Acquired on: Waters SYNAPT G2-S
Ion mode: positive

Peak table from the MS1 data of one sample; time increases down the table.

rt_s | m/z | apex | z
638 | 252.876 | 1.3e2 | -
638 | 218.937 | 1.1e2 | -
638 | 117.946 | 1.1e2 | -
638 | 172.987 | 1.0e2 | -
638 | 111.024 | 9.7e1 | -
638 | 459.813 | 9.3e1 | -
638 | 117.959 | 9.3e1 | -
639 | 282.884 | 2.0e2 | -
639 | 112.052 | 1.5e2 | -
639 | 262.876 | 1.2e2 | -
641 | 186.966 | 1.8e2 | -
641 | 156.982 | 1.6e2 | -
641 | 237.946 | 1.5e2 | -
641 | 226.894 | 1.5e2 | -
641 | 167.018 | 1.3e2 | -
642 | 269.918 | 1.8e2 | -
643 | 284.294 | 1.3e2 | -
644 | 274.881 | 2.2e2 | -
644 | 144.997 | 1.3e2 | -
644 | 198.958 | 1.1e2 | -
644 | 275.884 | 1.0e2 | -
644 | 276.860 | 9.3e1 | -
645 | 210.949 | 1.7e2 | -
645 | 262.862 | 1.6e2 | -
645 | 259.893 | 1.6e2 | -
645 | 198.908 | 1.4e2 | -
645 | 214.893 | 1.0e2 | -
645 | 236.834 | 9.7e1 | -
646 | 318.793 | 2.3e2 | -
646 | 247.865 | 2.3e2 | -
646 | 216.099 | 2.2e2 | -
646 | 250.161 | 1.3e2 | -
646 | 230.869 | 1.2e2 | -
646 | 155.155 | 1.1e2 | -
646 | 309.203 | 1.1e2 | -
646 | 135.044 | 1.1e2 | -
646 | 171.978 | 1.0e2 | -
646 | 212.016 | 9.3e1 | -
646 | 124.955 | 8.9e1 | -
646 | 289.887 | 8.2e1 | -
647 | 150.027 | 1.6e2 | -
647 | 173.095 | 8.2e1 | -
648 | 263.878 | 1.4e2 | -
648 | 190.998 | 1.1e2 | -
649 | 254.889 | 1.7e2 | -
649 | 256.883 | 1.4e2 | -
649 | 256.856 | 1.2e2 | -
649 | 112.956 | 1.0e2 | -
650 | 270.887 | 2.0e2 | -
650 | 181.986 | 2.0e2 | -
650 | 236.878 | 2.0e2 | -
650 | 725.554 | 1.9e2 | -
650 | 254.856 | 1.5e2 | -
650 | 172.954 | 1.4e2 | -
650 | 210.112 | 1.3e2 | -
650 | 146.976 | 1.3e2 | -
650 | 217.862 | 1.3e2 | -
650 | 257.969 | 1.2e2 | -
650 | 266.910 | 1.2e2 | -
650 | 153.003 | 1.2e2 | -
650 | 189.073 | 8.8e1 | -
650 | 379.018 | 8.5e1 | -
651 | 132.975 | 2.2e2 | -
651 | 258.884 | 1.6e2 | -
651 | 258.892 | 1.4e2 | -
651 | 220.867 | 1.3e2 | -
651 | 205.015 | 1.2e2 | -
651 | 191.917 | 1.2e2 | -
651 | 192.912 | 1.0e2 | -
652 | 276.907 | 1.2e2 | -
652 | 126.970 | 1.0e2 | -
652 | 300.873 | 1.0e2 | -
654 | 274.879 | 1.8e2 | -
654 | 285.873 | 1.7e2 | -
654 | 149.984 | 1.6e2 | -
654 | 153.948 | 1.6e2 | -
654 | 275.888 | 1.6e2 | -
654 | 140.951 | 1.5e2 | -
654 | 125.963 | 1.3e2 | -
654 | 208.955 | 1.2e2 | -
654 | 152.057 | 1.1e2 | -
654 | 133.974 | 1.1e2 | -
655 | 757.202 | 2.2e2 | -
655 | 272.876 | 1.8e2 | -
655 | 181.010 | 1.7e2 | -
655 | 337.870 | 1.5e2 | -
655 | 171.014 | 1.2e2 | -
655 | 189.962 | 1.2e2 | -
655 | 106.992 | 1.0e2 | -
656 | 992.296 | 1.8e2 | -
656 | 105.963 | 1.7e2 | -
656 | 205.931 | 1.7e2 | -
656 | 919.247 | 1.4e2 | -
656 | 300.895 | 1.3e2 | -
656 | 143.960 | 1.3e2 | -
656 | 189.944 | 1.3e2 | -
656 | 204.979 | 1.2e2 | -
656 | 250.143 | 9.6e1 | -
656 | 250.859 | 9.5e1 | -
657 | 248.864 | 2.2e2 | -
